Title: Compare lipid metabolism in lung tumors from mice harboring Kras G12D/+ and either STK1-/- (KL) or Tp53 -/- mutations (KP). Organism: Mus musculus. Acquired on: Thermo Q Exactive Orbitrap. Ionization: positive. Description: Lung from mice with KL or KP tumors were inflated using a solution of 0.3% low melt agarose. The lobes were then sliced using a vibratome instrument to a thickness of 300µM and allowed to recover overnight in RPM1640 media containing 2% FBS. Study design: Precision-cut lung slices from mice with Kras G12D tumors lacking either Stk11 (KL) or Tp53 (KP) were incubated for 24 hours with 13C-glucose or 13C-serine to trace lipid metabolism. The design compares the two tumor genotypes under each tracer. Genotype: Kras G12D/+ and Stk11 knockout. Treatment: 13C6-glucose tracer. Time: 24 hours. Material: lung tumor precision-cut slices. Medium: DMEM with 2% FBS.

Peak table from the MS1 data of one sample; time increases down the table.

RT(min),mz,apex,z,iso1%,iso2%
10.56,542.535,6.6e5,1,47,-
10.57,860.542,2.5e6,1,53,-
10.57,671.502,1.3e6,1,53,-
10.57,827.521,1.1e6,1,46,-
10.57,623.385,1.0e6,1,42,-
10.57,548.555,1.0e6,1,39,-
10.57,535.511,8.6e5,-,-,-
10.57,680.521,7.8e5,1,41,-
10.58,786.527,5.7e6,1,45,7
10.58,769.500,3.0e6,1,49,-
10.58,791.482,1.0e6,1,50,-
10.59,566.453,1.1e6,1,33,-
10.59,720.516,9.4e5,1,43,-
10.60,759.495,3.3e6,1,53,11
10.60,817.498,2.4e6,1,48,-
10.60,826.542,1.4e6,1,51,16
10.60,711.344,6.7e5,1,41,-
10.60,814.544,6.7e5,1,54,-
10.60,829.553,6.6e5,1,46,-
10.60,795.516,4.9e6,1,51,-
10.60,836.542,3.4e6,1,47,-
10.60,647.502,2.2e6,1,48,-
10.60,642.435,2.1e6,1,37,8
10.60,809.516,1.6e6,1,45,-
10.60,843.515,1.5e6,1,56,-
10.60,783.525,1.0e6,1,43,-
10.60,801.535,7.3e5,1,35,-
10.61,819.517,1.2e6,1,46,-
10.61,719.569,6.6e5,1,43,-
10.62,812.542,6.6e6,1,49,-
10.62,753.505,1.7e6,1,44,-
10.62,818.562,1.1e6,1,40,-
10.62,561.487,9.7e5,1,42,-
10.62,735.495,8.6e5,1,47,-
10.62,661.527,8.5e5,1,33,-
10.63,711.495,2.1e6,1,47,10
10.63,729.505,1.9e6,1,42,12
10.63,747.516,1.8e6,1,43,-
10.63,762.506,8.3e5,1,48,-
10.63,780.551,7.2e5,-,-,-
10.64,793.498,3.5e6,1,43,-
10.64,703.500,1.9e6,1,42,13
10.65,794.562,1.1e6,1,36,-
10.66,592.469,6.5e5,-,-,-
10.67,691.538,9.4e5,-,-,-
10.67,1492.009,9.2e5,1,91,45
10.67,1513.992,7.0e5,1,91,72
10.67,687.527,6.4e5,-,-,-
10.68,743.482,4.7e6,1,48,10
10.68,676.490,4.3e6,1,38,12
10.68,1463.976,1.7e6,1,74,34
10.68,558.517,9.4e5,-,-,-
10.68,850.249,8.9e5,1,76,53
10.68,749.502,7.9e5,-,-,-
10.68,758.593,7.3e5,-,-,-
10.68,1469.995,6.2e5,1,77,39
10.69,727.520,3.4e6,1,37,-
10.69,564.537,3.1e6,1,36,-
10.69,1441.993,3.0e6,1,72,37
10.69,608.464,2.9e6,1,32,8
10.69,679.500,2.8e6,1,37,17
10.69,562.530,2.6e6,1,52,-
10.69,566.543,2.6e6,1,25,-
10.69,1430.835,1.6e6,1,85,44
10.69,568.550,1.2e6,1,29,27
10.69,561.527,1.2e6,-,-,-
10.69,756.585,8.9e5,-,-,-
10.69,715.920,8.8e5,2,76,-
10.69,559.520,8.7e5,-,-,-
10.69,885.763,8.3e5,-,-,-
10.69,574.570,6.7e5,-,-,-
10.69,689.533,6.1e5,1,39,-
10.70,822.563,2.9e6,1,48,-
10.70,778.522,1.1e6,-,-,-
10.70,1448.013,9.6e5,1,74,35
10.70,770.612,7.8e5,-,-,-
10.70,576.577,7.0e5,-,-,-
10.70,556.510,6.2e5,-,-,-
10.71,838.558,6.0e6,1,58,-
10.71,744.546,5.5e6,1,41,13
10.71,821.531,4.1e6,1,48,12
10.71,905.513,3.2e6,1,52,-
10.71,1604.024,1.8e6,1,100,-
10.71,560.523,1.8e6,-,-,-
10.71,664.490,1.3e6,1,32,-
10.71,753.516,1.1e6,1,48,-
10.71,809.540,9.5e5,1,41,-
10.71,667.500,8.2e5,1,52,-
10.71,743.543,6.9e5,-,-,-
10.71,739.559,6.4e5,1,41,71
10.72,921.772,3.7e6,1,43,-
10.72,785.510,3.1e6,1,52,16
10.72,948.801,2.7e6,1,74,-
10.72,746.532,2.0e6,1,52,-
10.72,1766.056,1.5e6,1,103,58
10.72,915.608,1.2e6,-,-,-
10.72,587.502,1.1e6,-,-,-
10.72,750.505,1.1e6,1,46,-
10.72,640.559,1.1e6,1,42,-
10.72,636.546,1.0e6,1,56,-
10.72,917.615,1.0e6,1,38,60
10.72,782.568,9.6e5,1,48,-
10.72,909.587,8.5e5,1,46,74
10.72,642.566,7.5e5,-,-,-
10.72,844.579,6.5e5,1,40,-
10.72,757.588,6.2e5,-,-,-
10.72,776.542,6.2e5,-,-,-
10.73,750.563,3.5e6,1,46,24
10.73,753.573,2.4e6,1,59,-
10.73,947.779,1.2e6,-,-,-
10.73,929.835,1.0e6,-,-,-
10.73,913.601,9.7e5,-,-,-
10.73,765.613,9.5e5,1,52,82
10.73,777.572,7.1e5,-,-,-
10.73,761.600,6.1e5,-,-,-
10.74,638.552,1.2e6,-,-,-
10.74,899.788,9.0e5,-,-,-
10.74,763.606,8.5e5,1,71,-
10.74,912.597,6.1e5,-,-,-
10.74,779.521,3.1e6,1,39,10
10.74,761.510,1.2e6,-,-,-
10.74,555.292,1.0e6,-,-,-
10.74,773.615,8.1e5,-,-,-
10.74,872.576,8.0e5,1,75,-
10.74,1580.024,6.7e5,1,78,-
10.75,855.568,4.8e6,-,-,-
10.75,737.510,2.3e6,-,-,-
10.75,790.558,1.8e6,1,38,-
10.75,870.753,1.7e6,-,-,-
10.75,1742.056,1.7e6,1,87,62
10.75,634.480,1.3e6,1,37,-
10.75,944.769,8.6e5,-,-,-
10.75,798.535,7.6e5,-,-,-
10.75,605.522,7.3e5,-,-,-
10.75,767.595,7.2e5,-,-,-
10.76,1718.056,1.7e6,1,107,63
10.76,885.586,1.1e6,1,57,59
10.76,871.547,7.3e5,-,-,-
10.76,777.654,6.6e5,-,-,-
10.77,838.541,4.5e6,1,38,14
10.77,755.521,2.7e6,1,52,18
10.77,616.559,1.9e6,1,38,-
10.77,773.531,1.6e6,1,51,-
10.77,612.545,1.6e6,1,51,-
10.77,888.573,1.5e6,1,56,-
10.77,853.538,1.4e6,1,67,-
10.77,770.532,1.4e6,1,57,-
10.77,857.514,1.4e6,1,40,-
10.77,1694.057,1.3e6,1,109,44
10.77,891.608,1.3e6,1,51,100
10.77,713.543,1.2e6,1,47,90
10.77,889.602,1.1e6,1,77,-
10.77,711.536,1.0e6,1,47,-
10.77,868.562,8.7e5,1,46,67
10.77,618.566,6.5e5,-,-,-
10.78,920.769,6.2e6,-,-,-
10.78,774.563,4.1e6,1,45,-
10.78,729.516,3.4e6,1,47,-
10.78,856.571,2.1e6,1,30,-
10.78,881.514,2.1e6,1,70,-
10.78,614.553,1.9e6,1,48,-
10.78,925.785,1.9e6,-,-,-
10.78,856.774,1.3e6,-,-,-
10.78,610.539,1.3e6,-,-,-
10.78,975.821,1.2e6,-,-,-
10.78,874.582,1.1e6,-,-,-
10.78,804.538,1.0e6,-,-,-
10.78,1721.067,9.8e5,1,106,44
10.78,611.542,8.7e5,-,-,-
10.78,608.532,8.3e5,1,56,-
10.78,882.579,8.3e5,-,-,-
10.78,709.529,7.9e5,1,53,-
10.78,877.794,7.6e5,-,-,-
10.78,1184.770,6.3e5,1,63,-
10.79,647.421,3.3e6,1,48,12
10.79,928.831,1.5e6,-,-,-
10.79,881.777,1.5e6,-,-,-
10.79,898.785,1.2e6,-,-,-
10.79,735.575,6.7e5,1,60,-
10.80,725.542,5.8e6,1,40,12
10.80,512.466,2.2e6,1,30,17
10.80,665.432,1.0e6,1,61,-
10.80,634.539,9.0e5,-,-,-
10.80,829.538,7.1e5,-,-,-
10.80,801.583,7.1e5,-,-,-
10.80,682.458,6.3e5,1,49,-
10.80,886.765,6.0e5,-,-,-
10.81,801.535,3.8e6,1,46,12
10.81,817.497,2.5e6,1,47,-
10.81,830.602,1.1e6,1,49,81
10.81,1590.023,1.1e6,1,119,71
10.81,687.542,1.0e6,1,47,-
10.81,737.581,9.7e5,1,43,65
10.81,1654.040,9.5e5,1,113,-
10.81,639.555,7.6e5,-,-,-
10.81,635.543,6.7e5,-,-,-
10.81,537.487,1.5e6,1,35,-
10.81,828.595,9.9e5,-,-,-
10.81,632.532,6.2e5,-,-,-
10.82,926.574,3.5e6,1,59,-
10.82,909.547,1.7e6,-,-,-
10.82,652.528,8.4e5,-,-,-
10.83,1559.050,1.7e6,1,90,49
10.83,1606.040,1.4e6,1,101,-
10.83,593.562,1.1e6,-,-,-
10.83,1630.040,9.8e5,1,121,-
10.83,1583.046,9.1e5,1,85,55
10.83,1450.017,8.2e5,-,-,-
10.83,1564.006,7.5e5,1,91,-
10.83,1572.042,6.7e5,1,78,-
10.84,770.501,2.5e6,-,-,-
10.84,1548.044,2.2e6,1,80,37
10.84,1566.024,2.1e6,1,84,49
10.84,1540.007,9.7e5,1,88,-
10.84,829.600,6.9e5,-,-,-
10.84,828.563,6.6e5,-,-,-
10.84,1510.080,6.4e5,-,-,-
10.85,777.536,4.0e6,1,51,-
10.85,588.546,3.3e6,1,56,-
10.85,1500.045,3.3e6,1,88,45
10.85,774.525,3.0e6,-,-,-
10.85,1524.045,2.5e6,1,86,49
10.85,1535.050,1.7e6,1,90,49
10.85,1517.011,1.6e6,-,-,-
10.85,582.526,1.1e6,-,-,-
10.85,910.551,1.0e6,-,-,-
10.85,767.582,8.2e5,-,-,-
10.85,777.586,7.6e5,-,-,-
10.86,798.563,3.3e6,1,54,-
10.86,1511.050,3.2e6,1,89,40
10.86,1632.055,2.4e6,1,88,60
10.86,586.539,2.3e6,1,61,-
10.86,782.602,2.2e6,1,42,65
10.86,793.498,1.9e6,-,-,-
10.86,584.532,1.8e6,1,55,-
10.86,800.580,1.7e6,-,-,-
10.86,769.559,1.6e6,-,-,-
10.86,594.566,1.4e6,-,-,-
10.86,778.590,1.3e6,1,68,-
10.86,763.570,1.3e6,-,-,-
10.86,1608.052,1.1e6,1,88,-
10.86,802.594,7.8e5,-,-,-
10.86,762.566,7.6e5,-,-,-
10.86,730.507,7.5e5,-,-,-
10.86,766.579,7.3e5,-,-,-
10.86,1517.071,7.0e5,-,-,-
10.86,759.556,6.9e5,1,49,-
10.86,1650.083,6.5e5,-,-,-
10.86,1638.076,6.4e5,-,-,-
10.86,729.502,6.3e5,-,-,-
10.87,791.552,6.2e6,1,36,17
10.87,769.498,5.9e6,-,-,-
10.87,590.553,3.7e6,1,42,-
10.87,592.559,3.7e6,-,-,-
10.87,780.595,1.6e6,1,56,-
10.87,809.542,1.2e6,1,46,44
10.87,806.565,1.2e6,1,51,-
10.87,1656.053,9.6e5,1,105,53
10.87,804.595,8.4e5,1,47,95
10.87,784.550,7.9e5,-,-,-
10.87,711.494,7.8e5,-,-,-
10.88,1516.007,1.6e6,-,-,-
10.88,775.530,9.6e5,-,-,-
10.88,761.563,7.8e5,-,-,-
10.88,510.487,7.7e5,-,-,-
10.88,744.517,7.0e5,-,-,-
10.88,888.557,4.7e6,1,47,19
10.88,768.517,7.2e5,-,-,-
10.88,1649.082,6.7e5,-,-,-
10.89,750.563,4.5e6,1,41,-
10.89,611.474,1.1e6,1,50,-
10.89,826.593,1.0e6,1,68,-
10.89,808.538,9.8e5,-,-,-
10.89,794.502,9.1e5,-,-,-
10.89,538.482,8.8e5,-,-,-
10.89,932.796,8.1e5,-,-,-
10.89,806.535,6.2e5,-,-,-
10.90,785.542,1.7e6,1,42,-
10.90,1244.783,1.3e6,1,63,-
10.90,862.624,1.1e6,1,57,-
10.90,916.599,6.6e5,-,-,-
10.90,613.481,6.2e5,-,-,-
10.91,800.521,1.9e6,1,36,-
10.92,898.766,6.1e6,-,-,-
10.92,876.791,2.6e6,-,-,-
10.92,974.817,1.6e6,-,-,-
10.92,566.417,1.4e6,1,37,-
10.92,884.805,1.1e6,1,60,-
10.92,784.538,1.1e6,-,-,-
10.92,761.543,8.4e5,-,-,-
10.92,848.579,7.9e5,-,-,-
10.92,691.510,6.3e5,-,-,-
10.93,796.548,4.4e6,1,43,-
10.93,668.633,4.1e6,1,51,-
10.93,808.511,3.6e6,1,55,-
10.93,760.511,2.7e6,1,48,-
10.93,821.532,1.6e6,1,53,-
10.93,892.599,1.3e6,1,46,-
10.93,1209.745,9.8e5,1,59,-
10.93,811.521,9.1e5,-,-,-
10.93,734.495,8.9e5,-,-,-
10.93,907.530,8.3e5,1,61,-
10.93,852.703,6.9e5,-,-,-
10.93,730.519,6.4e5,-,-,-
10.94,634.480,4.7e6,1,30,15
10.94,649.518,4.3e6,1,51,-
10.94,838.558,4.0e6,1,54,-
10.94,930.789,3.0e6,1,84,-
10.94,880.774,2.4e6,-,-,-
10.94,714.505,1.7e6,-,-,-
10.94,1024.677,9.8e5,1,72,-
10.94,976.823,6.7e5,-,-,-
10.95,563.503,4.8e6,1,38,10
10.95,752.542,1.5e6,-,-,-
10.95,1249.738,1.3e6,1,57,26
10.95,735.516,9.4e5,-,-,-
10.95,784.511,4.8e6,1,47,14
10.95,757.574,2.6e6,1,37,-
10.95,664.601,2.2e6,-,-,-
10.95,864.558,1.9e6,1,47,-
10.95,824.579,1.6e6,1,48,-
10.95,637.490,9.4e5,1,49,-
10.95,566.512,8.0e5,1,32,-
10.95,639.497,6.8e5,1,57,52
10.96,776.521,2.1e6,1,39,-
10.96,819.514,2.0e6,1,55,-
10.96,690.506,1.5e6,-,-,-
10.96,1546.053,8.5e5,1,72,-
10.96,715.509,7.6e5,-,-,-
10.96,830.552,6.5e5,-,-,-
10.96,731.519,6.4e5,-,-,-
10.97,820.578,5.4e6,1,40,18
10.97,803.552,3.0e6,1,37,16
10.97,713.510,1.7e6,-,-,-
10.97,779.552,1.4e6,-,-,-
10.97,1570.055,9.2e5,1,103,55
10.97,1594.054,6.3e5,1,97,-
10.99,796.578,2.9e6,1,43,17
10.99,783.547,2.3e6,-,-,-
10.99,705.553,2.2e6,1,44,-
10.99,751.557,1.2e6,-,-,-
11.00,928.590,1.6e6,1,71,26
11.00,1475.030,1.5e6,1,94,50
11.00,749.531,1.4e6,1,41,-
11.00,637.518,1.1e6,-,-,-
11.00,911.563,1.1e6,1,61,-
11.00,1454.041,7.5e5,1,84,-
11.01,1451.030,2.0e6,1,84,-
11.01,700.487,5.2e6,1,40,-
11.01,731.531,2.7e6,1,46,-
11.01,914.573,1.2e6,-,-,-
11.01,1369.048,9.8e5,1,92,76
11.01,784.550,9.5e5,-,-,-
11.01,811.558,6.3e5,-,-,-
11.01,763.522,6.2e5,-,-,-
11.02,886.579,4.5e6,1,54,14
11.02,1356.004,3.3e6,1,78,33
11.02,755.531,2.3e6,1,38,-
11.02,1359.015,1.6e6,1,89,41
11.02,703.495,8.5e5,-,-,-
11.03,855.651,4.7e6,1,53,14
11.03,834.527,1.7e6,-,-,-
11.03,873.546,1.6e6,1,65,-
11.03,891.534,1.3e6,1,50,-
11.03,1363.027,7.1e5,1,75,91
11.03,893.584,7.1e5,1,69,-
11.03,1367.042,6.9e5,1,99,-
11.04,613.518,3.9e6,1,43,-
11.04,890.573,2.7e6,1,56,-
11.04,616.528,1.1e6,1,45,-
11.04,837.641,7.1e5,-,-,-
11.05,820.547,2.2e6,-,-,-
11.05,696.474,2.1e6,1,42,-
11.05,665.605,1.3e6,-,-,-
11.05,867.535,1.2e6,-,-,-
11.05,561.523,7.8e5,1,44,-
11.06,748.547,2.5e6,1,48,-
11.06,821.551,2.0e6,-,-,-
11.06,862.579,1.7e6,1,56,-
11.07,1081.697,1.5e6,1,50,-
11.07,1401.015,1.4e6,1,110,46
11.07,752.581,8.9e5,1,51,-
11.07,584.613,7.6e5,-,-,-
11.07,751.518,7.2e5,-,-,-
11.07,1407.033,6.8e5,-,-,-
11.07,755.623,6.1e5,-,-,-
11.08,564.546,4.7e6,-,-,-
11.08,729.536,3.9e6,1,44,-
11.08,563.543,2.8e6,-,-,-
11.08,580.599,2.6e6,1,32,-
11.08,576.586,2.5e6,1,55,-
11.08,745.497,2.2e6,1,42,-
11.08,743.552,2.2e6,1,43,31
11.08,574.580,1.8e6,-,-,-
11.08,582.606,1.8e6,1,23,-
11.08,726.525,1.7e6,1,33,-
11.08,558.526,1.4e6,-,-,-
11.08,1065.703,1.3e6,1,92,-
11.08,572.573,1.3e6,-,-,-
11.08,754.589,1.1e6,1,52,-
